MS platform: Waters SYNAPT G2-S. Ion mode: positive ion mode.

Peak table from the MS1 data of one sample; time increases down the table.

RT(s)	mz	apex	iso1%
12	194.113	5.4e2	-
12	157.039	4.6e2	-
13	428.024	6.4e2	-
22	124.021	5.1e2	-
28	428.020	6.4e2	-
31	194.112	5.9e2	-
32	124.021	5.5e2	-
43	136.059	5.2e2	-
45	136.058	6.7e2	-
47	280.089	1.1e3	-
50	280.091	6.5e2	-
56	428.028	5.0e2	-
56	136.058	6.2e2	-
57	256.958	5.0e2	-
59	124.021	6.1e2	-
61	429.028	4.4e2	-
62	136.058	8.3e2	-
63	428.024	3.0e3	-
65	194.112	6.1e2	-
65	507.986	4.7e2	-
70	194.112	6.2e2	-
74	165.001	7.9e2	-
88	165.000	6.6e2	-
96	150.108	4.5e2	-
96	194.112	6.1e2	-
101	149.021	4.5e2	-
103	428.020	5.2e2	-
111	124.021	8.3e2	-
115	768.094	5.3e2	-
117	384.553	5.5e2	39
126	194.112	6.5e2	-
126	82.996	5.9e2	-
128	150.109	4.4e2	-
134	768.110	5.3e2	-
136	136.058	1.7e3	-
137	124.021	9.6e2	-
140	428.024	1.5e3	-
140	403.524	6.2e2	-
140	507.989	5.1e2	-
140	385.054	4.5e2	-
140	261.119	4.5e2	19
141	159.055	5.0e2	-
142	768.100	1.0e3	-
143	384.553	1.0e3	-
143	403.527	4.6e2	-
147	214.950	5.1e2	-
149	82.996	6.5e2	-
157	384.556	5.6e2	-
163	82.996	4.4e2	-
166	82.996	6.1e2	-
176	280.089	7.9e2	-
184	82.996	6.7e2	-
184	256.958	1.1e3	-
191	280.089	8.4e2	-
194	428.024	5.6e2	-
194	82.996	5.5e2	-
198	214.949	5.1e2	-
208	82.996	7.4e2	-
216	428.022	4.8e2	-
220	428.026	7.8e2	-
224	136.058	5.1e2	-
229	139.998	4.8e2	-
230	428.024	7.1e2	-
232	194.112	4.9e2	-
233	384.552	5.2e2	-
240	124.021	1.0e3	-
240	280.090	7.5e2	-
240	183.106	4.9e2	-
253	767.093	1.2e3	54
255	768.099	6.3e2	-
257	136.058	6.5e2	-
257	768.087	5.3e2	-
267	384.554	5.2e2	36
285	866.135	9.2e2	-
286	428.025	1.7e3	-
286	257.090	5.7e2	-
287	433.571	2.4e3	44
289	463.533	4.4e2	-
290	452.543	6.2e2	58
292	507.990	6.3e2	-
292	384.554	5.7e2	-
297	149.020	4.3e2	-
302	82.996	7.5e2	-
302	194.113	5.8e2	-
304	341.084	5.4e2	-
315	922.161	5.9e2	67
315	149.020	5.1e2	-
315	384.556	5.1e2	-
316	461.584	8.3e2	39
324	768.095	6.2e2	-
326	836.132	5.7e2	-
327	418.567	1.0e3	35
327	507.989	4.9e2	-
328	768.101	9.9e2	-
328	836.121	5.1e2	-
332	261.122	5.3e2	-
335	438.582	6.7e2	45
339	446.580	1.2e3	29
340	892.150	7.2e2	-
342	183.108	5.0e2	-
